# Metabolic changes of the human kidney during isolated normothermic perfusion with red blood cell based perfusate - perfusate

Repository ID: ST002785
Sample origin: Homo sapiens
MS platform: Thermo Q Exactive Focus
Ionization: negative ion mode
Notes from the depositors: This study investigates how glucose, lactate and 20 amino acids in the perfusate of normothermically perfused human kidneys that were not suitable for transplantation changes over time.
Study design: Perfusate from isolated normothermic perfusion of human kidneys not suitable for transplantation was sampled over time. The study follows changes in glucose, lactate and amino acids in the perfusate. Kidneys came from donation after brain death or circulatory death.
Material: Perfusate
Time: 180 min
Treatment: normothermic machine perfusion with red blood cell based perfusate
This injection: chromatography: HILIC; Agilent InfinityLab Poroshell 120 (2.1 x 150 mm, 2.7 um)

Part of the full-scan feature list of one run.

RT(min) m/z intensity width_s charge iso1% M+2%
11.78 329.029 1.2e5 19 - - -
11.78 879.807 2.8e5 9 - - -
11.78 625.855 2.2e5 12 - - -
11.78 555.342 1.6e5 12 - - -
11.78 900.784 1.1e5 2 - - -
11.78 101.024 9.2e4 3 - - -
11.79 995.327 2.6e5 7 - - -
11.79 76.979 2.3e5 3 - - -
11.79 548.844 2.3e5 8 - - -
11.79 205.035 2.2e5 14 - - -
11.79 412.847 1.5e5 14 - - -
11.79 777.943 1.0e5 2 - - -
11.79 115.040 1.5e5 3 - - -
11.79 111.009 1.3e5 12 - - -
11.80 802.798 2.1e5 2 - - -
11.80 813.964 1.7e5 9 - - -
11.80 76.978 1.2e5 11 - - -
11.81 86.974 2.0e5 9 - - -
11.81 643.324 1.7e5 3 - - -
11.81 704.849 2.7e5 9 - - -
11.81 234.975 2.1e5 17 - - -
11.81 640.002 1.6e5 9 - - -
11.82 115.076 8.9e4 3 - - -
11.82 791.827 2.7e5 8 - - -
11.82 714.817 1.9e5 10 - - -
11.82 584.798 1.4e5 13 - - -
11.82 711.361 1.3e5 2 - - -
11.82 161.044 1.1e5 2 - - -
11.83 174.908 2.5e5 2 - - -
11.83 879.307 1.9e5 9 - - -
11.83 214.070 1.9e5 3 - - -
11.83 256.871 9.4e4 4 - - -
11.84 403.832 2.2e5 16 - - -
11.84 177.040 1.9e5 3 - - -
11.84 350.049 1.4e5 5 - - -
11.84 554.844 1.3e5 4 - - -
11.84 79.966 6.9e4 8 - - -
11.85 570.800 1.9e5 13 - - -
11.85 173.282 1.6e5 4 - - -
11.85 186.928 1.6e5 1 - - -
